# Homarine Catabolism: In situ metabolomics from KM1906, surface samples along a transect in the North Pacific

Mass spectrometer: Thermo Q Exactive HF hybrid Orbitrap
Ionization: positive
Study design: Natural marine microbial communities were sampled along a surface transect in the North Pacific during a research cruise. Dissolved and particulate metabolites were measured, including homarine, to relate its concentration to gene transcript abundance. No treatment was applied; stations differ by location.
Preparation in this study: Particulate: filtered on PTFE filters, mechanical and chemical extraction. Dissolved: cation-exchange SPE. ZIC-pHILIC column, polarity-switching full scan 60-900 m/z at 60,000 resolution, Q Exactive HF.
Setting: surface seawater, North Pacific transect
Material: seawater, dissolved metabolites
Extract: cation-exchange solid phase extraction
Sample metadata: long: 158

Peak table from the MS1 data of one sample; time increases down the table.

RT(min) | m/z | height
8.83 | 447.348 | 1.5e4
8.83 | 152.128 | 1.4e4
8.85 | 235.081 | 5.5e4
8.85 | 322.911 | 2.9e4
8.85 | 438.830 | 1.8e4
8.85 | 198.128 | 1.8e4
8.85 | 479.865 | 1.6e4
8.87 | 229.082 | 2.4e4
8.88 | 416.848 | 3.0e4
8.88 | 123.117 | 2.2e4
8.90 | 78.956 | 2.0e4
8.90 | 111.081 | 1.7e4
8.91 | 154.050 | 6.6e4
8.91 | 105.043 | 4.7e4
8.91 | 256.059 | 2.8e4
8.91 | 147.081 | 1.8e4
8.94 | 155.118 | 1.7e4
8.96 | 183.965 | 7.0e4
8.96 | 235.042 | 2.6e4
8.96 | 178.108 | 2.1e4
8.97 | 224.128 | 2.6e4
8.97 | 96.958 | 2.1e4
8.97 | 280.900 | 2.0e4
8.99 | 240.919 | 4.1e4
8.99 | 100.040 | 3.6e4
8.99 | 234.918 | 3.6e4
8.99 | 338.870 | 2.4e4
8.99 | 162.929 | 2.1e4
8.99 | 202.922 | 1.8e4
8.99 | 332.186 | 1.8e4
8.99 | 203.956 | 1.7e4
8.99 | 430.025 | 1.6e4
8.99 | 118.050 | 1.5e4
8.99 | 275.928 | 1.4e4
8.99 | 90.056 | 1.4e4
8.99 | 68.050 | 1.4e4
9.00 | 378.863 | 3.2e4
9.00 | 266.100 | 2.1e4
9.00 | 166.975 | 2.1e4
9.00 | 195.000 | 1.8e4
9.00 | 285.201 | 1.4e4
9.02 | 213.060 | 5.3e4
9.02 | 168.946 | 4.6e4
9.02 | 137.984 | 2.8e4
9.02 | 145.097 | 2.0e4
9.02 | 291.069 | 1.8e4
9.02 | 212.165 | 1.7e4
9.02 | 358.878 | 1.5e4
9.04 | 155.082 | 5.4e4
9.04 | 106.066 | 2.9e4
9.04 | 105.070 | 2.5e4
9.04 | 73.040 | 2.3e4
9.04 | 256.118 | 1.7e4
9.04 | 194.103 | 1.6e4
9.04 | 209.154 | 1.5e4
9.04 | 141.051 | 1.4e4
9.05 | 120.056 | 5.6e4
9.05 | 85.052 | 4.4e4
9.05 | 69.045 | 4.4e4
9.05 | 86.097 | 3.2e4
9.05 | 97.051 | 2.5e4
9.05 | 70.041 | 2.0e4
9.05 | 136.062 | 1.8e4
9.05 | 222.950 | 1.8e4
9.05 | 227.201 | 1.7e4
9.05 | 108.045 | 1.6e4
9.05 | 135.067 | 1.6e4
9.07 | 96.056 | 5.3e4
9.07 | 261.144 | 1.8e4
9.07 | 125.096 | 1.8e4
9.07 | 227.300 | 1.8e4
9.07 | 304.176 | 1.4e4
9.07 | 157.123 | 1.4e4
9.08 | 294.973 | 2.1e4
9.08 | 425.267 | 1.6e4
9.08 | 122.060 | 1.5e4
9.10 | 66.035 | 2.4e4
9.10 | 473.898 | 1.8e4
9.10 | 75.097 | 1.7e4
9.10 | 343.154 | 1.5e4
9.10 | 244.264 | 1.4e4
9.11 | 123.056 | 3.5e4
9.11 | 198.149 | 2.4e4
9.11 | 167.079 | 2.4e4
9.11 | 360.181 | 2.3e4
9.11 | 336.862 | 2.0e4
9.11 | 168.066 | 1.6e4
9.11 | 183.102 | 1.5e4
9.11 | 84.045 | 1.4e4
9.11 | 128.071 | 1.4e4
9.11 | 211.097 | 1.4e4
9.13 | 96.045 | 6.1e4
9.13 | 143.107 | 1.6e4
9.14 | 124.112 | 2.7e4
9.14 | 120.102 | 2.3e4
9.14 | 144.081 | 2.2e4
9.14 | 152.071 | 1.9e4
9.14 | 185.165 | 1.4e4
9.14 | 516.806 | 1.4e4
9.16 | 373.096 | 6.9e4
9.16 | 191.111 | 5.4e4
9.16 | 120.096 | 3.3e4
9.16 | 201.092 | 2.5e4
9.16 | 475.894 | 1.9e4
9.16 | 213.094 | 1.8e4
9.16 | 98.061 | 1.7e4
9.16 | 158.097 | 1.7e4
9.16 | 98.090 | 1.5e4
9.16 | 102.067 | 1.5e4
9.17 | 418.153 | 3.2e4
9.17 | 113.071 | 2.6e4
9.17 | 313.176 | 2.0e4
9.17 | 372.089 | 1.8e4
9.17 | 116.127 | 1.8e4
9.17 | 116.053 | 1.7e4
9.17 | 476.858 | 1.5e4
9.17 | 432.239 | 1.5e4
9.19 | 351.991 | 3.9e4
9.19 | 172.097 | 2.1e4
9.19 | 95.019 | 1.8e4
9.19 | 68.050 | 1.7e4
9.19 | 244.264 | 1.5e4
9.19 | 198.128 | 1.5e4
9.21 | 165.139 | 1.7e4
9.21 | 376.898 | 1.5e4
9.22 | 107.061 | 3.0e4
9.22 | 77.039 | 2.9e4
9.22 | 211.108 | 1.9e4
9.22 | 184.061 | 1.7e4
9.22 | 198.918 | 1.5e4
9.22 | 222.112 | 1.4e4
9.22 | 148.039 | 1.4e4
9.22 | 194.998 | 1.4e4
9.24 | 409.950 | 3.2e4
9.24 | 153.077 | 1.7e4
9.25 | 148.035 | 5.5e4
9.25 | 294.033 | 5.1e4
9.25 | 198.862 | 4.4e4
9.25 | 198.011 | 3.7e4
9.25 | 105.045 | 3.3e4
9.25 | 121.975 | 3.0e4
9.25 | 124.100 | 2.9e4
9.25 | 231.875 | 1.6e4
9.25 | 157.097 | 1.6e4
9.27 | 257.153 | 4.3e4
9.27 | 285.200 | 2.1e4
9.27 | 200.859 | 1.9e4
9.27 | 112.040 | 1.7e4
9.27 | 284.295 | 1.6e4
9.27 | 536.824 | 1.4e4
9.27 | 129.103 | 1.4e4
9.28 | 138.907 | 6.9e4
9.28 | 407.953 | 2.6e4
9.28 | 227.299 | 1.9e4
9.28 | 520.356 | 1.9e4
9.28 | 343.154 | 1.6e4
9.28 | 202.144 | 1.6e4
9.28 | 246.134 | 1.5e4
9.30 | 156.991 | 5.8e4
9.30 | 156.984 | 3.0e4
9.30 | 115.051 | 1.8e4
9.30 | 89.060 | 1.6e4
9.30 | 200.008 | 1.6e4
9.30 | 126.075 | 1.4e4
9.30 | 157.170 | 1.4e4
9.31 | 226.108 | 3.6e4
9.31 | 173.916 | 1.5e4
9.31 | 158.081 | 1.4e4
9.33 | 125.096 | 1.6e4
9.33 | 154.086 | 1.5e4
9.33 | 312.230 | 1.5e4
9.33 | 104.024 | 1.5e4
9.35 | 97.017 | 5.4e4
9.35 | 314.780 | 2.0e4
9.35 | 263.952 | 2.0e4
9.35 | 124.040 | 1.7e4
9.35 | 185.154 | 1.6e4
9.35 | 246.099 | 1.4e4
9.36 | 447.348 | 1.7e4
9.36 | 144.102 | 1.6e4
9.36 | 312.872 | 1.6e4
9.36 | 143.107 | 1.5e4
9.36 | 366.373 | 1.5e4
9.38 | 416.217 | 1.9e4
9.38 | 209.154 | 1.4e4
9.39 | 196.865 | 5.1e4
9.39 | 140.904 | 4.4e4
9.39 | 96.922 | 4.0e4
9.39 | 256.821 | 3.5e4
9.39 | 241.004 | 1.7e4
9.39 | 109.065 | 1.6e4
9.39 | 332.186 | 1.5e4
9.39 | 421.172 | 1.4e4
9.39 | 174.113 | 1.4e4
9.41 | 349.995 | 5.7e4
9.41 | 113.060 | 2.4e4
9.41 | 214.943 | 1.9e4
9.41 | 289.176 | 1.8e4
9.41 | 456.883 | 1.7e4
9.41 | 233.872 | 1.6e4
9.41 | 258.818 | 1.6e4
9.41 | 216.940 | 1.5e4
9.42 | 189.015 | 3.1e4
9.42 | 254.824 | 2.9e4
9.42 | 205.993 | 2.6e4
9.42 | 126.066 | 1.9e4
9.42 | 198.113 | 1.8e4
9.42 | 476.857 | 1.7e4
9.42 | 416.374 | 1.6e4
9.42 | 129.066 | 1.4e4
9.42 | 217.118 | 1.4e4
9.44 | 60.058 | 5.0e4
9.44 | 244.118 | 4.9e4
9.44 | 174.994 | 2.1e4
9.44 | 143.082 | 1.7e4
9.44 | 392.961 | 1.7e4
9.44 | 144.066 | 1.5e4
9.46 | 71.050 | 1.6e4
9.46 | 680.482 | 1.4e4
9.47 | 336.862 | 3.0e4
9.47 | 458.847 | 2.7e4
9.47 | 141.030 | 2.2e4
9.47 | 289.249 | 1.7e4
9.49 | 188.948 | 1.9e4
9.49 | 183.102 | 1.5e4
9.50 | 191.948 | 1.9e4
9.50 | 145.097 | 1.4e4
9.52 | 261.144 | 2.0e4
9.52 | 354.873 | 1.6e4
9.52 | 156.150 | 1.6e4
9.52 | 212.165 | 1.6e4
9.53 | 276.895 | 3.7e4
9.53 | 160.097 | 2.2e4
9.55 | 115.087 | 1.6e4
9.55 | 141.984 | 1.6e4
9.55 | 130.134 | 1.5e4
9.57 | 182.048 | 2.3e4
9.57 | 278.893 | 1.8e4
9.57 | 189.950 | 1.6e4
9.58 | 381.881 | 1.7e4
9.58 | 476.891 | 1.5e4
9.60 | 414.840 | 2.1e4
9.60 | 185.117 | 1.6e4
9.60 | 176.140 | 1.5e4
9.60 | 92.071 | 1.5e4
9.61 | 166.087 | 1.6e4
9.63 | 134.081 | 3.5e4
9.63 | 209.013 | 1.7e4
9.65 | 136.051 | 5.0e4
9.65 | 148.097 | 2.1e4
9.65 | 445.165 | 1.9e4
9.68 | 214.984 | 2.7e4
9.68 | 216.067 | 1.7e4
9.68 | 106.053 | 1.6e4
9.68 | 246.099 | 1.5e4
9.69 | 116.002 | 1.8e4
9.71 | 212.033 | 3.6e4
9.71 | 186.149 | 1.7e4
9.71 | 143.107 | 1.6e4
9.72 | 98.061 | 2.0e4
9.72 | 158.118 | 1.5e4
9.74 | 187.144 | 2.4e4
9.75 | 256.059 | 2.6e4
9.75 | 247.050 | 1.7e4
9.75 | 109.065 | 1.6e4
9.75 | 115.076 | 1.5e4
9.75 | 136.076 | 1.4e4
9.77 | 178.108 | 2.9e4
9.77 | 234.134 | 1.8e4
9.77 | 102.055 | 1.8e4
9.77 | 142.996 | 1.7e4
9.77 | 147.081 | 1.6e4
9.77 | 322.867 | 1.6e4
9.77 | 209.154 | 1.4e4
9.77 | 360.324 | 1.4e4
9.79 | 230.248 | 6.2e4
9.79 | 139.988 | 4.9e4
9.79 | 420.332 | 4.2e4
9.79 | 288.290 | 4.1e4
9.79 | 244.264 | 4.0e4
9.79 | 208.935 | 3.9e4
9.79 | 436.343 | 2.6e4
9.79 | 680.481 | 2.6e4
9.79 | 343.154 | 2.1e4
9.79 | 396.395 | 2.1e4
9.79 | 188.128 | 1.9e4
9.79 | 198.149 | 1.8e4
9.79 | 284.295 | 1.8e4
9.79 | 294.877 | 1.7e4
9.79 | 316.285 | 1.5e4
9.79 | 251.223 | 1.5e4
9.79 | 366.373 | 1.4e4
9.80 | 162.113 | 3.6e4
9.80 | 210.930 | 1.8e4
9.82 | 136.047 | 2.1e4
9.82 | 154.059 | 1.6e4
9.82 | 222.950 | 1.4e4
9.83 | 188.092 | 1.4e4
9.85 | 104.107 | 5.1e4
9.85 | 253.029 | 2.2e4
9.85 | 122.060 | 1.6e4
9.85 | 145.097 | 1.4e4
9.86 | 144.081 | 1.8e4
9.86 | 188.948 | 1.6e4
9.86 | 179.064 | 1.6e4
9.86 | 213.094 | 1.4e4
9.89 | 143.045 | 2.3e4
9.89 | 146.118 | 2.2e4
9.89 | 96.033 | 1.8e4
9.89 | 216.067 | 1.7e4
9.89 | 251.223 | 1.7e4
9.89 | 140.143 | 1.7e4
9.89 | 157.170 | 1.6e4
9.91 | 188.027 | 2.2e4
9.91 | 89.060 | 1.7e4
9.91 | 207.028 | 1.6e4
9.91 | 193.134 | 1.5e4
9.91 | 537.167 | 1.4e4
9.93 | 129.066 | 6.6e4
9.93 | 126.053 | 3.0e4
9.93 | 143.107 | 1.8e4
9.94 | 130.123 | 1.6e4
9.94 | 105.069 | 1.5e4
9.96 | 176.140 | 1.8e4
9.97 | 369.135 | 2.0e4
9.97 | 159.065 | 1.7e4
9.97 | 180.102 | 1.5e4
9.99 | 140.037 | 1.7e4
9.99 | 136.062 | 1.7e4
9.99 | 140.126 | 1.5e4
9.99 | 87.064 | 1.5e4
9.99 | 230.175 | 1.5e4
10.00 | 117.066 | 1.9e4
10.00 | 114.067 | 1.8e4
10.00 | 226.035 | 1.7e4
10.02 | 72.045 | 1.5e4
10.02 | 574.853 | 1.4e4
10.02 | 209.013 | 1.4e4
10.02 | 285.200 | 1.4e4
10.03 | 239.026 | 2.6e4
10.03 | 224.113 | 2.6e4
10.03 | 422.870 | 2.0e4
10.03 | 246.099 | 1.5e4
10.03 | 130.134 | 1.5e4
10.03 | 158.118 | 1.4e4
10.03 | 126.075 | 1.4e4
10.07 | 236.149 | 2.9e4
10.07 | 154.050 | 2.5e4
10.07 | 139.112 | 2.2e4
10.07 | 456.883 | 2.1e4
10.07 | 398.913 | 1.6e4
10.07 | 282.031 | 1.5e4
10.07 | 278.995 | 1.5e4
10.07 | 213.094 | 1.4e4
10.07 | 143.082 | 1.4e4
10.07 | 416.861 | 1.4e4
10.08 | 174.998 | 1.6e4
10.08 | 198.128 | 1.5e4
10.08 | 186.149 | 1.4e4
10.10 | 390.964 | 1.8e4
10.11 | 257.037 | 3.1e4
10.11 | 297.974 | 1.9e4
10.11 | 227.295 | 1.7e4
10.11 | 252.025 | 1.4e4
10.13 | 183.161 | 3.1e4
10.13 | 171.102 | 1.7e4
10.13 | 268.250 | 1.5e4
10.13 | 115.087 | 1.4e4
10.14 | 384.359 | 1.7e4
10.16 | 266.101 | 1.9e4
10.16 | 143.107 | 1.6e4
10.17 | 276.995 | 1.5e4
10.21 | 133.061 | 1.5e4
10.22 | 160.982 | 1.6e4
10.22 | 188.948 | 1.5e4
10.24 | 162.076 | 2.0e4
10.24 | 166.975 | 1.9e4
10.25 | 127.087 | 2.6e4
10.25 | 164.971 | 1.6e4
10.25 | 152.128 | 1.6e4
10.27 | 130.123 | 1.6e4
10.27 | 170.118 | 1.4e4
10.29 | 261.144 | 1.7e4
10.29 | 145.097 | 1.6e4
10.30 | 117.103 | 2.0e4
10.30 | 367.073 | 1.8e4
10.30 | 84.081 | 1.7e4
10.30 | 272.143 | 1.7e4
10.30 | 108.045 | 1.7e4
10.32 | 203.103 | 3.0e4
10.32 | 140.107 | 1.7e4
10.32 | 120.081 | 1.7e4
10.33 | 230.917 | 3.2e4
10.33 | 163.937 | 1.7e4
10.33 | 144.081 | 1.7e4
10.33 | 70.041 | 1.6e4
10.33 | 447.347 | 1.5e4
10.33 | 416.374 | 1.5e4
10.35 | 60.058 | 4.8e4
10.35 | 90.056 | 4.6e4
